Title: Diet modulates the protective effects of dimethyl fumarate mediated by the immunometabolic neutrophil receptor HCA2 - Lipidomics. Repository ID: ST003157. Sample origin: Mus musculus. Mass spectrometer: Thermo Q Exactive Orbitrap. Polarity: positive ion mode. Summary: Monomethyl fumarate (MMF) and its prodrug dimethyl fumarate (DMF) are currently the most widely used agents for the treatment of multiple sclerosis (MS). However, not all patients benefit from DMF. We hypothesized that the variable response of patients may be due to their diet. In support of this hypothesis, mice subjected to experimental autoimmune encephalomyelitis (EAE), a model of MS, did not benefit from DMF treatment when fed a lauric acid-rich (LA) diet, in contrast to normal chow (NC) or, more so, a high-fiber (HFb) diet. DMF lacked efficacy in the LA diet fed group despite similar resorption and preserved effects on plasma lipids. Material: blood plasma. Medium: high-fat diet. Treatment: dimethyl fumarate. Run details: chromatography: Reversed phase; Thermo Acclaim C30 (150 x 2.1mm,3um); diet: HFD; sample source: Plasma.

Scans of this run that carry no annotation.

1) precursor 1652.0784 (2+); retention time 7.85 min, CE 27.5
m/z                RelativeIntensity
-------------------------------------
595.4734           55
645.4913           100
646.4884           30
719.4675           55
769.4802           57
778.5402           66
828.5518           87
1203.2373          22
1533.6156          24
1533.9778          26
2110.6824          24

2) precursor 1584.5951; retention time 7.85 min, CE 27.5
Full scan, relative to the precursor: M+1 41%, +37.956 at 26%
m/z                RelativeIntensity
-------------------------------------
146.9821           50
198.0902           6
337.2747           4
573.4876           15
595.4715           63
596.4769           5
623.5094           8
645.4875           100
646.4872           13
719.4641           27
769.4819           26
778.5393           23
828.5545           23
829.5634           5

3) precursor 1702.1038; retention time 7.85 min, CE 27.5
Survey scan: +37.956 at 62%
m/z                RelativeIntensity
-------------------------------------
126.2201           9
127.2591           8
144.8128           11
146.9818           31
154.8477           10
169.5813           14
247.9685           13
384.4658           14
461.8442           18
550.9971           17
645.4868           100
646.4929           48
769.4825           26
828.5585           33
988.6752           19
1074.1788          18

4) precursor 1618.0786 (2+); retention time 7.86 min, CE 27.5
m/z                RelativeIntensity
-------------------------------------
280.7458           52
394.9652           66
645.4918           100
719.3357           69
719.4619           73
759.2564           65
769.4844           79
828.5548           91
1047.2429          81
1989.7548          81
2721.9116          91
3145.9243          89
3155.6001          86

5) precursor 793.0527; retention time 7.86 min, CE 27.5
m/z                RelativeIntensity
-------------------------------------
91.9489            6
91.9550            4
184.0740           100

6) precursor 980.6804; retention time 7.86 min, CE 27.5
m/z                RelativeIntensity
-------------------------------------
89.0599            29
91.9497            100
91.9560            14
133.0871           25
222.2803           11
309.2812           74
340.7501           11
508.1877           12
580.3238           12
688.9271           12
778.5274           12

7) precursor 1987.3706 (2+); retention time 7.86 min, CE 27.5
m/z                RelativeIntensity
-------------------------------------
286.2932           29
345.5046           29
460.5024           43
511.7293           44
553.3595           40
595.4651           49
645.4934           69
646.4935           40
755.3970           42
769.4825           44
778.5372           61
816.6495           43
828.5609           100
1070.5697          42
1607.5295          53
1661.0845          55

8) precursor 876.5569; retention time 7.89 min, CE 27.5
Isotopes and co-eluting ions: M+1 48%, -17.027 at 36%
m/z                RelativeIntensity
-------------------------------------
73.0122            31
89.0661            35
91.9479            31
91.9532            100
112.0409           34
143.0531           31
396.4896           31

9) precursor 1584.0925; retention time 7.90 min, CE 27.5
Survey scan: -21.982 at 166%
m/z                RelativeIntensity
-------------------------------------
124.5366           4
133.5290           5
144.9793           4
146.9822           58
184.0740           8
185.8799           7
229.5258           6
273.4120           7
327.1882           7
487.5705           8
571.9740           9
573.4899           11
595.4693           67
621.4954           18
645.4884           100
719.4684           29
769.4802           29
778.5466           18
828.5549           20
1270.9725          10
1287.5972          10
1315.5151          10

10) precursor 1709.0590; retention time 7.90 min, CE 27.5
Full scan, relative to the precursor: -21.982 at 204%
m/z                RelativeIntensity
-------------------------------------
146.9816           40
157.8520           8
159.6683           8
162.0092           11
169.2915           8
645.4894           100
646.4919           52
769.4873           32
770.4756           15
828.5571           19

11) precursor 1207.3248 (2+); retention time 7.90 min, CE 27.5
m/z                RelativeIntensity
-------------------------------------
170.5400           6
212.3179           6
212.7062           7
267.4008           6
279.3330           7
503.2892           8
595.4796           12
599.5098           23
610.2827           9
621.4879           100
621.6552           10
622.4952           14
645.4867           76
646.4941           30
745.4821           45
769.4792           39
778.5342           10
804.5532           51
828.5616           35
829.5582           15
833.4072           11
1802.2339          11
1812.6680          10

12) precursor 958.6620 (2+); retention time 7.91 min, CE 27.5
m/z                RelativeIntensity
-------------------------------------
133.0858           7
193.8426           7
304.4926           8
309.2798           100
1243.5897          12

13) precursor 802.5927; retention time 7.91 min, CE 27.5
m/z                RelativeIntensity
-------------------------------------
86.0967            33
91.9520            14
95.0861            4
146.9822           55
184.0740           100
597.4890           8
619.4707           73
743.4609           10

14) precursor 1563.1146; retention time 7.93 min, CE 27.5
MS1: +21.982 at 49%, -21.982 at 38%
m/z                RelativeIntensity
-------------------------------------
184.0739           100

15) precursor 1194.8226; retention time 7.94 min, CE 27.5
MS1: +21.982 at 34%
m/z                RelativeIntensity
-------------------------------------
84.0764            13
86.0967            49
91.9484            49
91.9548            32
146.9820           100
168.1933           13
182.8249           13
247.1403           15
425.1652           13
438.1512           12
498.9620           15
599.5029           33
621.4838           89
622.2970           14
622.4897           15
645.4910           34
745.4789           28
804.5425           22
1049.7212          15

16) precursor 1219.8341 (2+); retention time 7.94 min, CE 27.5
m/z                RelativeIntensity
-------------------------------------
492.8610           18
502.3289           24
567.2873           18
621.4803           86
622.4966           25
645.4865           100
646.4879           25
733.5322           25
745.4894           27
804.5551           47
828.5582           38
962.9926           22

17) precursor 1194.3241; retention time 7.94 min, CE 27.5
m/z                RelativeIntensity
-------------------------------------
86.0970            45
91.9539            69
109.9631           24
146.9828           100
522.6124           34
527.7428           28
531.2888           32
621.4882           72
745.4813           31
784.7716           29

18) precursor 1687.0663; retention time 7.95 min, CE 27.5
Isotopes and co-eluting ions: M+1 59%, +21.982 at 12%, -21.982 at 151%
m/z                RelativeIntensity
-------------------------------------
120.7028           7
141.8898           8
146.9824           93
152.6383           8
159.4615           9
172.6307           9
184.0733           39
209.8459           9
238.2725           10
415.4309           12
599.5078           30
621.4877           100
622.4919           77
627.1198           16
628.8539           18
645.4910           42
745.4860           30
746.4850           42
769.4826           18
804.5558           34
806.5613           29
1202.9863          18
1468.4076          21
1543.5834          19

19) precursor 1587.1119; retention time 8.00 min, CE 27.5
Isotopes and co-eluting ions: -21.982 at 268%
m/z                RelativeIntensity
-------------------------------------
146.9822           57
184.0737           9
198.0896           6
465.2379           6
599.5049           21
600.5085           13
621.4872           100
622.4907           55
745.4807           36
746.4850           23
804.5536           30
805.5573           21

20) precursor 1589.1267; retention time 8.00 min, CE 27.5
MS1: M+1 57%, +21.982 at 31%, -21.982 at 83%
m/z                RelativeIntensity
-------------------------------------
146.9823           7
184.0740           100
185.0774           5
621.4882           6
622.4910           8
623.4940           5

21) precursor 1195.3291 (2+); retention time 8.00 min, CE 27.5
m/z                RelativeIntensity
-------------------------------------
465.2372           4
599.5047           21
600.5078           6
621.4875           100
622.4915           30
745.4806           53
746.4836           17
804.5543           59
805.5568           21

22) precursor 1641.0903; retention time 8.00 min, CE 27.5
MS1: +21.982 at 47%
m/z                RelativeIntensity
-------------------------------------
184.0740           100
185.0775           8

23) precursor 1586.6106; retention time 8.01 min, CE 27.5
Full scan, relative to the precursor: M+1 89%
m/z                RelativeIntensity
-------------------------------------
146.9823           42
198.0895           5
465.2391           5
599.5054           20
621.4873           100
622.4911           15
745.4805           43
746.4841           8
804.5543           35
805.5572           6

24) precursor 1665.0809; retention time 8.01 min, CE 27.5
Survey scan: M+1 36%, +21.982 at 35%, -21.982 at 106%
m/z                RelativeIntensity
-------------------------------------
138.9291           5
146.9823           38
159.1384           6
184.0738           100
208.1557           7
266.9189           7
268.2678           7
279.1560           6
379.4226           8
401.5409           7
539.1237           8
573.7003           8
600.5078           9
621.4868           45
622.4902           35
719.9871           9
745.4869           22
746.4866           22
804.5579           13
805.5550           15
806.5455           10
819.7187           9
882.2524           10
914.7289           10
1161.6658          9
1462.2208          11

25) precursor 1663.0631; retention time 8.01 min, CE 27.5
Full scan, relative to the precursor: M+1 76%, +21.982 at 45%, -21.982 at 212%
m/z                RelativeIntensity
-------------------------------------
137.6276           4
146.9825           53
169.1322           5
177.6726           5
184.0739           100
185.0780           5
198.3925           5
224.7353           5
226.7053           5
229.3420           5
265.8157           6
292.4099           6
302.5406           6
345.5463           6
505.2789           9
599.5064           20
600.5179           7
621.4889           90
622.4936           25
696.5079           10
697.5104           8
745.4805           41
804.5566           25
805.5482           8
1599.4171          9

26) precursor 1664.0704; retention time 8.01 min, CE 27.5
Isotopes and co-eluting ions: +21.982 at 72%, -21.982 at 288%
m/z                RelativeIntensity
-------------------------------------
146.9824           56
179.0827           6
184.0738           90
185.0774           10
210.7488           8
270.0446           8
312.1105           7
552.1296           9
571.7699           10
599.5060           24
621.4874           100
622.4930           52
744.5657           11
745.4870           29
746.4841           29
804.5526           41

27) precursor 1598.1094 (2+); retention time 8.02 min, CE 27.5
m/z                RelativeIntensity
-------------------------------------
227.7917           4
258.9654           5
478.0915           6
599.5084           17
621.4880           100
622.4933           21
645.4880           47
646.4909           15
745.4828           65
746.4891           11
769.4812           16
804.5557           94
805.5615           26
828.5547           27
829.5587           14
955.6055           8

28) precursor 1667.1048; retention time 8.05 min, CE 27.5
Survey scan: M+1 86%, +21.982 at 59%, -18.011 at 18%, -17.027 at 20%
m/z                RelativeIntensity
-------------------------------------
184.0740           100

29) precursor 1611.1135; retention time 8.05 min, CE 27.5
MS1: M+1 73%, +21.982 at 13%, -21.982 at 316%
m/z                RelativeIntensity
-------------------------------------
126.4161           5
146.9822           93
184.0737           23
185.2247           6
198.0893           11
203.4548           6
278.6472           7
285.2624           6
369.8824           8
402.3358           7
455.4501           8
477.5815           10
599.5085           27
600.5085           14
621.4877           94
622.4902           64
645.4874           100
646.4904           70
663.2358           8
745.4755           40
746.4828           21
769.4819           23
770.4884           22
791.5699           8
804.5572           28
805.5623           31
828.5639           20
829.5627           14
1192.1016          10

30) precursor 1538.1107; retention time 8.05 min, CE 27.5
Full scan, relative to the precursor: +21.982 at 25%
m/z                RelativeIntensity
-------------------------------------
184.0739           100
